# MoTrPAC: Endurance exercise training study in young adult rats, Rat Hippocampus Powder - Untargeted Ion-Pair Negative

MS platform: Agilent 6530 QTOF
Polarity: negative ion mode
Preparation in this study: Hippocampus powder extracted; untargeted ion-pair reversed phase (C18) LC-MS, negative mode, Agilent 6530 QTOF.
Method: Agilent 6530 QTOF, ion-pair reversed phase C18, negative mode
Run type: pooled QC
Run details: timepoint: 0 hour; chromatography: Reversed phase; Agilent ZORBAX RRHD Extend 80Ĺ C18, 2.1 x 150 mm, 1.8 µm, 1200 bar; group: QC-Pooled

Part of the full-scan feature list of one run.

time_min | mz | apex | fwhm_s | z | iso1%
8.00 | 695.054 | 3.7e4 | 6 | 1 | 23
8.00 | 1058.094 | 1.7e4 | 6 | 1 | 42
8.00 | 732.045 | 1.5e4 | 6 | 1 | 29
8.00 | 1080.075 | 1.3e4 | 6 | 1 | 41
8.00 | 1102.057 | 6.6e3 | 6 | - | -
8.02 | 710.064 | 1.3e5 | 5 | 1 | 26
8.02 | 1073.104 | 4.7e4 | 5 | 1 | 35
8.02 | 979.970 | 3.1e4 | 6 | 1 | 25
8.02 | 1095.085 | 3.0e4 | 5 | 1 | 45
8.02 | 362.034 | 2.5e4 | 5 | 1 | 17
8.02 | 347.024 | 1.9e4 | 6 | - | -
8.02 | 1118.068 | 7.3e3 | 6 | 1 | 36
8.02 | 832.029 | 6.7e3 | 6 | - | -
8.02 | 532.024 | 5.0e3 | 6 | - | -
8.04 | 725.074 | 1.2e5 | 5 | 1 | 26
8.04 | 1088.114 | 4.1e4 | 5 | 1 | 42
8.04 | 747.055 | 2.7e4 | 5 | 1 | 28
8.04 | 447.007 | 6.4e3 | 6 | - | -
8.13 | 146.966 | 9.6e3 | 24 | - | -
8.38 | 61.989 | 5.1e3 | 14 | - | -
8.47 | 1169.121 | 5.5e3 | 4 | - | -
8.48 | 504.046 | 5.1e3 | 13 | - | -
8.52 | 708.138 | 1.2e4 | 9 | - | -
8.52 | 1055.200 | 9.3e3 | 8 | - | -
8.52 | 587.148 | 5.6e3 | 8 | 1 | 26
8.53 | 693.120 | 1.9e6 | 9 | 1 | 25
8.53 | 1040.184 | 7.6e5 | 9 | 1 | 42
8.53 | 565.167 | 3.0e4 | 7 | 1 | 23
8.53 | 445.981 | 1.7e4 | 9 | 1 | 24
8.53 | 409.052 | 9.5e3 | 10 | - | -
8.53 | 59.959 | 6.4e3 | 6 | - | -
8.55 | 346.056 | 2.1e5 | 10 | 1 | 13
8.57 | 1062.164 | 1.5e5 | 11 | 1 | 37
8.57 | 715.101 | 9.1e4 | 13 | 1 | 28
8.57 | 428.059 | 2.4e4 | 13 | 1 | 15
8.57 | 1062.666 | 1.0e4 | 10 | - | -
8.58 | 1078.136 | 1.3e4 | 13 | 1 | 47
8.58 | 1073.156 | 7.0e3 | 10 | 2 | 92
8.58 | 791.088 | 6.6e3 | 12 | 1 | 29
8.58 | 444.030 | 6.0e3 | 13 | 1 | 26
